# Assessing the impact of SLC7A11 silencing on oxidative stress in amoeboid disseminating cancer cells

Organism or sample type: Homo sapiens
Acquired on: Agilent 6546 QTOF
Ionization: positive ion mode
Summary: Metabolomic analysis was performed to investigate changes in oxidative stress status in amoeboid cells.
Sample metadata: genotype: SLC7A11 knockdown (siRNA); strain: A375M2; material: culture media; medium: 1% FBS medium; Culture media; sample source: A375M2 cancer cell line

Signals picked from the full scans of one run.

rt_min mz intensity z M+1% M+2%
11.28 335.102 3.8e5 1 18 6
11.28 375.094 3.5e5 1 22 6
11.28 177.100 3.2e5 1 13 -
11.28 263.118 2.4e5 1 17 5
11.28 114.036 1.4e5 - - -
11.28 136.074 1.3e5 1 9 -
11.28 683.209 1.3e5 1 40 -
11.28 217.061 1.2e5 1 11 -
11.28 100.038 8.9e4 - - -
11.28 727.198 8.0e4 1 44 -
11.28 617.239 5.2e4 - - -
11.28 191.082 5.0e4 1 11 -
11.28 275.136 4.7e4 1 19 -
11.28 116.069 4.7e4 - - -
11.28 705.216 4.4e4 - - -
11.28 189.067 4.3e4 - - -
11.31 188.068 5.1e4 - - -
11.54 245.125 7.0e5 1 16 2
11.54 118.063 5.5e4 - - -
11.54 188.068 5.5e4 1 18 -
11.54 284.136 5.1e4 1 21 -
11.56 119.071 1.5e5 1 11 -
11.56 291.130 4.8e4 1 21 -
12.03 245.125 2.4e6 1 16 2
12.03 119.071 6.4e5 1 9 -
12.03 313.111 2.9e5 1 20 -
12.03 118.063 1.8e5 - - -
12.03 291.129 1.3e5 1 21 -
12.03 103.052 5.0e4 - - -
12.49 641.188 1.6e5 1 34 17
12.83 641.188 1.9e5 1 31 15
12.83 663.170 6.8e4 1 34 16
12.85 385.140 4.4e4 1 20 -
12.88 1222.179 6.3e4 1 14 -
12.88 1222.464 5.6e4 - - -
12.88 1222.035 4.9e4 1 15 -
12.88 1069.406 4.3e4 2 90 -
12.90 1222.321 6.7e4 - - -
12.90 1069.659 5.2e4 - - -
12.90 1069.533 5.0e4 - - -
12.90 1222.607 4.8e4 - - -
12.96 581.164 1.1e6 1 30 13
12.96 603.146 3.7e5 1 33 15
12.96 422.131 1.6e5 1 27 8
12.96 247.070 1.2e5 1 15 5
12.96 335.100 1.1e5 1 21 7
12.96 160.040 6.2e4 1 9 -
13.48 328.157 7.4e4 1 19 -
13.56 357.082 1.4e6 1 20 6
13.56 691.175 3.9e5 1 41 18
13.56 160.040 2.7e5 1 7 6
13.56 176.067 2.1e5 1 13 -
13.56 198.049 1.8e5 1 14 -
13.56 182.021 1.2e5 1 9 6
13.56 114.035 9.9e4 1 8 -
13.56 329.087 5.3e4 1 19 -
13.56 313.093 5.2e4 1 17 -
13.56 189.066 4.7e4 - - -
13.56 335.100 4.4e4 1 21 -
13.66 398.126 6.0e4 1 26 -
14.23 687.205 6.7e4 1 44 19
14.46 648.218 3.1e5 1 37 8
14.46 608.226 6.5e4 1 31 10
14.48 321.143 8.5e5 1 14 5
14.58 523.172 6.8e4 1 28 -
14.66 406.197 6.4e4 1 40 -
14.85 257.132 4.9e4 1 15 -
14.88 355.364 2.1e5 1 28 3
14.95 523.173 4.7e5 1 28 6
15.03 339.369 7.4e5 1 24 3
15.03 322.342 1.2e5 1 28 4
15.18 523.173 9.5e4 1 30 6
15.51 616.169 8.8e4 1 47 13
15.63 648.220 5.8e5 1 36 9
15.63 664.193 6.3e4 1 37 13
15.66 431.089 5.2e4 1 29 -
16.05 648.220 1.2e5 1 37 11
16.08 225.146 5.7e4 1 15 -
16.28 773.267 1.6e5 1 42 12
16.60 270.313 5.7e4 1 22 -
16.61 311.143 5.3e4 1 19 -
16.66 287.083 4.8e4 1 14 11
16.83 333.164 2.3e5 1 23 4
16.85 367.205 5.7e4 1 22 6
16.90 339.334 1.6e5 1 26 4
17.06 212.235 9.8e4 1 15 -
17.08 304.297 1.6e6 1 26 3
17.25 437.190 2.1e5 1 28 5
17.25 453.163 1.5e5 1 30 12
17.45 323.144 5.3e5 1 17 4
17.65 257.112 1.2e5 1 18 2
17.68 298.344 1.2e5 1 23 3
18.05 919.471 6.9e4 1 61 21
18.08 453.206 1.1e5 1 25 6
18.10 435.195 7.3e4 1 30 5
18.18 332.329 1.7e6 1 27 4
18.18 402.355 1.0e5 1 28 5
18.18 240.267 7.9e4 1 21 -
18.23 339.109 8.0e4 1 22 3
18.25 451.190 6.1e4 1 27 -
